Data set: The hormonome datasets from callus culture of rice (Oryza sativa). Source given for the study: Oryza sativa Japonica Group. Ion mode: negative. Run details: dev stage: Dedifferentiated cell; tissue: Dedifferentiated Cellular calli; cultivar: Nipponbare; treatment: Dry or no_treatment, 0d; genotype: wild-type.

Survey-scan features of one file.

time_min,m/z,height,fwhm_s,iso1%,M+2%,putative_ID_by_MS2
6.74,291.099,2.0e4,6,-,-,
6.74,291.063,1.4e4,5,-,-,
6.74,291.084,4.2e3,8,-,-,
6.77,291.182,3.1e5,5,-,-,
6.85,290.988,2.1e3,8,-,-,
6.86,289.112,1.3e5,5,-,-,
6.87,291.096,4.9e5,4,-,-,
6.91,289.083,2.8e7,5,-,-,
6.92,291.089,4.5e5,4,-,-,
6.94,291.055,5.8e4,5,-,-,
6.96,291.145,2.3e5,5,-,-,
7.02,289.166,2.1e6,6,-,-,
7.03,291.181,5.9e5,5,-,-,
7.07,291.109,9.0e4,9,-,-,
7.07,289.121,5.6e3,10,-,-,
7.08,291.136,1.5e4,7,-,-,
7.15,291.099,7.2e4,5,-,-,
7.16,289.143,2.0e3,5,-,-,
7.18,291.091,1.1e5,7,-,-,
7.19,289.076,1.5e5,5,-,-,
7.20,291.055,9.8e4,5,-,-,
7.22,291.145,2.6e5,6,-,-,
7.23,289.052,2.5e4,6,-,-,
7.26,289.166,2.6e6,9,-,-,
7.27,291.172,4.2e4,9,-,-,
7.29,291.099,1.2e5,5,-,-,
7.31,288.992,2.4e4,33,-,-,
7.31,289.062,1.7e4,24,-,-,
7.31,289.102,6.1e3,6,-,-,
7.36,291.073,1.8e3,2,-,-,
7.37,289.149,8.9e4,5,-,-,
7.37,290.988,1.8e3,6,-,-,
7.39,289.093,4.5e4,6,-,-,
7.39,291.196,2.3e3,8,-,-,
7.40,291.127,3.6e3,3,-,-,
7.41,291.045,1.5e3,3,-,-,
7.46,291.135,1.0e5,5,-,-,
7.47,289.130,4.9e6,5,-,-,
7.49,291.073,2.5e3,4,-,-,
7.53,137.061,7.0e3,5,-,-,
7.53,137.052,4.5e3,4,-,-,
7.53,140.983,8.5e2,3,-,-,
7.55,137.049,6.3e3,5,-,-,
7.56,141.056,2.3e4,9,-,-,
7.56,137.097,1.5e3,9,-,-,
7.57,140.986,2.7e4,4,-,-,
7.57,141.092,1.2e4,8,-,-,
7.57,141.031,3.7e3,11,-,-,
7.60,140.986,3.1e4,2,-,-,
7.61,141.017,3.5e4,32,-,-,
7.62,136.991,2.6e3,13,-,-,
7.62,137.004,1.9e3,9,-,-,
7.63,140.986,3.2e4,2,-,-,
7.68,137.020,5.2e3,6,-,-,
7.69,137.044,9.8e2,6,-,-,
7.72,137.036,2.9e3,17,-,-,
7.75,136.991,2.1e3,21,-,-,
7.78,137.097,1.5e3,6,-,-,
7.79,141.031,3.8e3,18,-,-,
7.84,140.986,3.1e4,7,-,-,
7.84,137.024,1.4e5,24,-,-,
7.92,137.061,4.7e3,10,-,-,
7.98,136.999,1.4e3,32,-,-,
7.98,140.986,3.0e4,5,-,-,
8.02,137.061,5.7e3,8,-,-,
8.03,141.050,4.9e5,6,-,-,
8.11,141.031,3.6e3,9,-,-,
8.11,137.024,1.5e5,48,-,-,C7H5O3-
8.15,141.056,9.3e3,7,-,-,
8.20,137.004,1.0e3,3,-,-,
8.20,140.986,2.4e4,7,-,-,
8.27,141.038,4.2e3,7,-,-,
8.28,137.097,3.0e3,5,-,-,
8.28,137.044,9.0e2,10,-,-,
8.31,141.092,1.6e4,14,-,-,
8.32,141.031,3.5e3,9,-,-,
8.35,137.004,5.2e2,3,-,-,
8.37,141.056,3.1e4,8,-,-,
8.37,137.044,8.5e2,6,-,-,
8.43,137.004,4.3e2,3,-,-,
8.44,141.047,6.0e2,2,-,-,
8.45,137.049,9.4e2,5,-,-,
8.50,137.052,9.4e2,2,-,-,
8.52,141.002,2.1e3,10,-,-,
8.54,141.056,8.3e3,4,-,-,
8.56,141.050,3.8e3,9,-,-,
8.58,137.061,4.3e3,8,-,-,
8.58,137.097,1.2e3,4,-,-,
8.63,137.044,1.2e3,4,-,-,
8.63,140.986,3.0e4,5,-,-,
8.65,141.092,1.7e4,6,-,-,
8.66,140.986,3.1e4,2,-,-,
8.68,137.036,2.8e3,12,-,-,
8.68,136.999,1.3e3,25,-,-,
8.68,141.056,9.1e3,9,-,-,
8.68,141.031,3.5e3,10,-,-,
8.69,141.019,1.3e4,71,-,-,
8.73,347.135,3.9e5,4,-,-,
8.74,349.151,3.4e5,5,-,-,
8.76,349.115,1.2e6,8,-,-,
8.78,347.207,3.7e4,27,-,-,
8.78,347.226,6.9e3,4,-,-,
8.82,349.187,2.5e7,4,-,-,
8.85,347.089,2.0e5,5,-,-,
8.89,349.097,2.0e4,4,-,-,
8.92,349.178,2.5e4,4,-,-,
8.93,347.172,9.9e5,5,-,-,
8.97,349.106,6.2e3,6,-,-,
9.02,347.126,6.0e4,5,-,-,
9.03,347.191,1.9e5,4,-,-,
9.03,349.187,5.4e6,5,-,-,
9.05,349.163,2.0e6,4,-,-,
9.08,349.151,7.2e5,5,-,-,
9.12,347.100,9.1e3,14,-,-,
9.14,349.141,6.0e4,5,-,-,
9.14,347.135,2.4e6,4,-,-,
9.19,349.096,1.4e4,4,-,-,
9.21,347.190,2.2e4,5,-,-,
9.21,349.133,6.0e3,5,-,-,
9.22,347.064,3.1e3,4,-,-,
9.32,347.145,3.0e4,4,-,-,
9.33,349.224,1.8e4,5,-,-,
9.34,347.090,6.3e3,7,-,-,
9.36,349.151,6.2e5,7,-,-,
9.40,349.133,2.1e4,6,-,-,
9.40,347.126,6.3e5,4,-,-,
9.41,349.176,8.7e3,7,-,-,
9.41,347.171,3.8e5,5,-,-,
9.45,349.187,1.3e5,6,-,-,
9.46,347.135,2.1e6,5,-,-,
9.46,349.141,5.3e4,5,-,-,
9.46,349.115,3.6e4,9,-,-,
9.49,349.105,4.8e3,2,-,-,
9.53,179.014,1.8e4,4,-,-,
9.54,178.994,4.2e3,119,-,-,
9.59,179.083,2.2e4,6,-,-,
9.63,174.122,8.3e2,2,-,-,
9.65,179.088,2.0e4,5,-,-,
9.65,178.999,3.5e3,38,-,-,
9.68,179.056,5.6e3,19,-,-,
9.70,179.014,2.0e4,7,-,-,
9.70,174.092,1.2e3,5,-,-,
9.81,179.002,1.0e3,5,-,-,
9.83,179.046,2.5e3,7,-,-,
9.84,174.085,1.1e5,6,-,-,
9.86,174.049,1.0e3,7,-,-,
9.86,174.078,1.0e3,5,-,-,
9.87,174.122,7.1e3,4,-,-,
9.89,179.055,1.1e4,5,-,-,
9.90,179.108,1.8e3,27,-,-,
9.94,174.097,1.8e3,5,-,-,
10.02,174.049,1.0e3,3,-,-,
10.05,174.041,2.2e3,48,-,-,
10.09,179.035,1.5e5,8,-,-,
10.11,179.048,1.5e5,6,-,-,
10.15,174.102,1.3e3,4,-,-,
10.16,179.108,1.3e3,5,-,-,
10.20,179.002,4.8e4,5,-,-,
10.21,174.068,2.4e3,5,-,-,
10.27,179.010,8.7e3,119,-,-,
10.29,179.119,3.9e3,5,-,-,
10.30,178.978,1.4e4,44,-,-,
10.31,174.020,1.7e3,40,-,-,
10.33,174.097,2.6e3,9,-,-,
10.41,174.122,5.0e3,6,-,-,
10.42,174.049,1.2e3,3,-,-,
10.43,179.072,3.2e4,9,-,-,
10.46,174.049,9.1e2,3,-,-,
10.48,179.108,2.1e3,8,-,-,
10.63,179.088,4.9e5,5,-,-,
10.65,174.085,6.7e4,6,-,-,
10.68,174.110,1.4e3,5,-,-,
10.76,174.056,2.4e4,8,-,-,
10.80,179.075,1.3e3,5,-,-,
10.82,179.108,1.6e3,8,-,-,
10.83,174.049,1.3e3,8,-,-,
10.85,174.078,7.0e2,3,-,-,
10.85,179.014,1.1e4,10,-,-,
10.86,178.978,1.2e4,10,-,-,
10.86,179.083,2.0e3,18,-,-,
10.96,174.049,1.5e3,10,-,-,
10.97,174.078,9.1e2,3,-,-,
10.99,179.063,1.8e3,2,-,-,
11.01,174.110,2.3e3,5,-,-,
11.02,179.072,3.7e5,7,-,-,
11.06,174.122,3.4e4,5,-,-,
11.07,174.085,6.4e4,10,-,-,
11.11,178.978,1.6e4,28,-,-,
11.17,179.014,1.4e4,29,-,-,
11.17,174.078,8.2e3,7,-,-,
11.23,179.071,3.5e5,6,-,-,
11.29,174.049,1.4e3,13,-,-,
11.31,178.999,3.7e3,74,-,-,
11.32,174.122,2.2e4,10,-,-,
11.37,179.027,4.3e3,4,-,-,
11.40,179.035,9.7e5,6,-,-,
11.41,174.077,1.0e3,6,-,-,
11.52,263.150,1.7e4,3,-,-,
11.53,269.159,4.3e3,3,-,-,
11.55,269.103,4.9e4,5,-,-,
